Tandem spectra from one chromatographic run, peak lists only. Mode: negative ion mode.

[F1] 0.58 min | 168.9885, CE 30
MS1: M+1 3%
(168.836,6) | (168.914,7) | (168.989,999) |
(169.013,19) | (169.086,11) | (169.123,55)

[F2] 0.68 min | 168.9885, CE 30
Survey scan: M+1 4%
(125.096,9) | (168.989,999)

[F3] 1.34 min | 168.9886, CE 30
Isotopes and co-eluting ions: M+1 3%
(150.987,5) | (168.989,999)

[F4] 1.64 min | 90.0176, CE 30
(61.019,30) | (70.051,36) | (90.018,999)

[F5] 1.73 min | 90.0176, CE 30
(60.988,26) | (61.019,57) | (72.016,23) |
(90.018,999)

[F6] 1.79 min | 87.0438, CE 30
(59.013,999) | (63.911,332) | (71.013,573)

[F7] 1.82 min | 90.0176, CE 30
(89.940,108) | (90.009,485) | (90.018,999) |
(90.026,168) | (90.033,430)

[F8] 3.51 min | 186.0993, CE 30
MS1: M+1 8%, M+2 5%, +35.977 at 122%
(59.013,84) | (60.019,556) | (61.025,999) |
(72.019,166) | (73.025,286) | (74.031,88) |
(91.036,132) | (92.042,129) | (95.979,85) |
(105.048,82) | (117.048,109) | (124.065,153) |
(124.075,61) | (168.065,61)

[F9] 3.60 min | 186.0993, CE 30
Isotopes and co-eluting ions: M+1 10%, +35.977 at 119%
(59.013,133) | (60.019,603) | (61.025,999) |
(72.019,210) | (73.025,317) | (74.031,96) |
(91.036,207) | (92.042,85) | (93.049,196) |
(104.042,89) | (124.065,258) | (125.096,130)

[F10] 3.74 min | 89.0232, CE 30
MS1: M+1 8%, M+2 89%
(53.710,42) | (55.760,38) | (59.013,137) |
(89.023,999)

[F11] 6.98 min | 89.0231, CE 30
(54.567,73) | (59.013,114) | (60.992,72) |
(89.023,999)

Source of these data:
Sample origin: Homo sapiens
MS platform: Thermo Q Exactive Plus Orbitrap
Genotype: doxycycline-inducible NRF2 knockdown (shNRF2)
Strain: A549
Method: HILIC amide, negative mode, 1,2-13C-glucose labelling
Material: cell culture medium
Time: start of labelling
Run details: treatment: Cell Count
Title: NRF2 supports non-small cell lung cancer growth independently of CBP/p300-enhanced glutathione synthesis: Using 1,2-13C-glucose to measure PPP Flux in A549 cells (Part 3 of 3)
